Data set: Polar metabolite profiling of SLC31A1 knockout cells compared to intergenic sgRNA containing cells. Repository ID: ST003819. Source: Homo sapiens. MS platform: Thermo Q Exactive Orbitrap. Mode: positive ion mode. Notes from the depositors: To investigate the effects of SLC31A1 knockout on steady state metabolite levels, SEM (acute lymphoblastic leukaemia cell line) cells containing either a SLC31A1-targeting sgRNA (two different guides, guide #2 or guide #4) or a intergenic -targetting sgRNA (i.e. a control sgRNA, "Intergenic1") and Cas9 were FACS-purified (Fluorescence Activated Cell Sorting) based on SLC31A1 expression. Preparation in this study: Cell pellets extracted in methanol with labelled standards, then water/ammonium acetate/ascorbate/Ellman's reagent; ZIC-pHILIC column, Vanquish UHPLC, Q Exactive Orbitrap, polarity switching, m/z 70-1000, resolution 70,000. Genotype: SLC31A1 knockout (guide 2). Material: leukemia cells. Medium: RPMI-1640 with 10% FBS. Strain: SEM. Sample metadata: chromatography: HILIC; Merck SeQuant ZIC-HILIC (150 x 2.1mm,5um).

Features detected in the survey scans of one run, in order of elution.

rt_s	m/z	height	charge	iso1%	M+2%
577	235.092	1.0e5	-	-	-
577	310.049	1.0e5	-	-	-
577	338.341	9.7e4	-	-	-
578	203.114	1.0e6	1	7	-
578	146.980	4.6e5	-	-	-
578	227.114	3.5e5	-	-	-
578	202.071	2.5e5	-	-	-
578	333.176	2.3e5	-	-	-
578	147.168	2.2e5	-	-	-
578	180.087	1.9e5	-	-	-
578	164.091	1.7e5	-	-	-
578	254.087	1.7e5	-	-	-
578	250.988	1.6e5	-	-	-
578	267.097	1.4e5	-	-	-
578	87.063	1.3e5	-	-	-
578	163.075	1.1e5	-	-	-
578	76.076	1.0e5	-	-	-
578	178.071	1.0e5	-	-	-
579	215.066	4.6e5	-	-	-
579	259.042	2.5e5	-	-	-
579	425.044	1.9e5	-	-	-
579	243.965	1.4e5	-	-	-
579	120.044	1.3e5	-	-	-
579	237.108	1.3e5	-	-	-
579	160.097	1.2e5	-	-	-
579	403.192	1.2e5	-	-	-
579	290.098	1.1e5	-	-	-
579	142.086	1.1e5	-	-	-
579	164.055	1.0e5	-	-	-
579	262.143	9.7e4	-	-	-
580	200.055	1.0e6	1	14	-
580	244.165	2.8e5	-	-	-
580	302.098	2.4e5	-	-	-
580	104.110	1.6e5	-	-	-
580	201.087	1.3e5	-	-	-
580	275.016	1.3e5	-	-	-
580	294.082	1.3e5	-	-	-
580	204.087	1.1e5	-	-	-
580	150.027	1.1e5	-	-	-
580	185.056	1.0e5	-	-	-
581	307.113	3.5e5	-	-	-
581	218.066	1.2e5	-	-	-
581	274.103	1.1e5	-	-	-
581	173.117	1.1e5	-	-	-
581	226.180	9.8e4	-	-	-
581	291.068	9.7e4	-	-	-
583	298.096	9.0e5	-	-	-
583	274.055	3.4e5	-	-	-
583	79.043	2.8e5	-	-	-
583	168.138	2.7e5	-	-	-
583	150.076	1.9e5	-	-	-
583	384.114	1.8e5	-	-	-
583	100.039	1.8e5	-	-	-
584	250.051	7.5e5	-	-	-
584	148.053	3.3e5	-	-	-
584	227.102	2.4e5	-	-	-
584	246.156	2.3e5	-	-	-
584	173.136	1.4e5	-	-	-
585	95.060	4.4e5	-	-	-
585	212.106	4.2e5	-	-	-
585	247.140	3.3e5	-	-	-
585	363.187	2.4e5	-	-	-
586	123.040	7.8e5	-	-	-
586	238.045	4.0e5	-	-	-
586	538.134	3.5e5	-	-	-
587	136.064	1.1e6	-	-	-
587	184.046	7.7e5	-	-	-
587	80.973	5.1e5	-	-	-
588	149.057	7.5e5	-	-	-
588	399.074	6.5e5	-	-	-
588	148.012	5.2e5	-	-	-
588	202.977	4.7e5	-	-	-
589	166.026	9.8e5	-	-	-
589	166.062	5.5e5	-	-	-
589	122.071	5.3e5	-	-	-
589	317.083	4.6e5	-	-	-
589	85.028	4.1e5	-	-	-
589	130.010	3.1e5	-	-	-
591	131.034	7.0e5	-	-	-
591	129.139	7.0e5	-	-	-
591	353.095	6.4e5	-	-	-
591	187.126	4.7e5	-	-	-
591	366.023	4.1e5	-	-	-
591	176.055	3.4e5	-	-	-
592	264.054	8.2e5	-	-	-
592	80.973	7.4e5	-	-	-
592	89.055	5.9e5	-	-	-
592	396.164	5.6e5	-	-	-
592	132.054	5.5e5	-	-	-
592	286.591	4.9e5	-	-	-
592	361.089	3.7e5	-	-	-
592	130.089	3.5e5	-	-	-
592	335.082	3.4e5	-	-	-
592	378.123	3.3e5	-	-	-
592	90.091	3.3e5	-	-	-
592	449.088	2.5e5	-	-	-
593	148.054	1.1e6	-	-	-
593	428.108	8.0e5	-	-	-
593	71.073	6.9e5	-	-	-
593	202.180	5.4e5	-	-	-
